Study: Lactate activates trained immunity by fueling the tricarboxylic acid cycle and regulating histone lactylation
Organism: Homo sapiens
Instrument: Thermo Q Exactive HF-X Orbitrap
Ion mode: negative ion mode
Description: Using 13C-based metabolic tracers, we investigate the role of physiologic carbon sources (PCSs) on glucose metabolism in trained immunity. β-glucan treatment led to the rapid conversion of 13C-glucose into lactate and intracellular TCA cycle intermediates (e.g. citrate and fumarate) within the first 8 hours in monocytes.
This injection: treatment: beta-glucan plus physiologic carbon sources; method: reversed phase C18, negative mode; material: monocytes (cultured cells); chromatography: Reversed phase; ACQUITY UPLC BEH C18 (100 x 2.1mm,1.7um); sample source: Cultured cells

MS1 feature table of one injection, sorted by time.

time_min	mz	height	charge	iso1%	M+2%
9.16	152.978	2.5e4	-	-	-
9.17	309.174	1.7e5	1	16	-
9.17	165.041	1.0e5	-	-	-
9.17	99.006	2.2e4	-	-	-
9.17	186.930	1.5e4	-	-	-
9.17	377.162	1.0e4	-	-	-
9.18	129.976	3.9e4	-	-	-
9.18	218.950	1.1e4	-	-	-
9.18	149.010	9.7e3	-	-	-
9.19	254.917	1.7e4	-	-	-
9.19	392.256	1.1e4	-	-	-
9.19	199.170	1.5e5	1	14	-
9.19	334.206	2.9e4	-	-	-
9.19	234.150	2.4e4	-	-	-
9.19	267.157	2.2e4	-	-	-
9.19	709.278	2.2e4	1	34	-
9.19	328.098	1.9e4	-	-	-
9.19	531.444	1.6e4	-	-	-
9.20	683.260	2.2e4	-	-	-
9.20	405.228	1.5e4	-	-	-
9.21	75.009	9.2e4	-	-	-
9.21	661.277	7.0e4	1	33	-
9.21	111.020	6.4e4	-	-	-
9.21	377.258	4.9e4	-	-	-
9.21	135.031	2.1e4	-	-	-
9.21	118.051	1.9e4	-	-	-
9.21	321.174	1.3e4	-	-	-
9.21	210.937	1.1e4	-	-	-
9.22	379.156	1.4e5	1	17	5
9.22	447.143	4.2e4	1	23	-
9.22	77.794	2.2e4	-	-	-
9.22	369.127	2.0e4	-	-	-
9.22	515.130	2.0e4	-	-	-
9.22	643.444	1.4e4	-	-	-
9.22	396.146	1.3e4	-	-	-
9.23	381.113	9.3e4	1	23	-
9.23	293.212	7.4e4	1	22	-
9.23	413.231	4.2e4	1	26	-
9.23	481.218	1.4e4	-	-	-
9.23	348.276	1.2e4	-	-	-
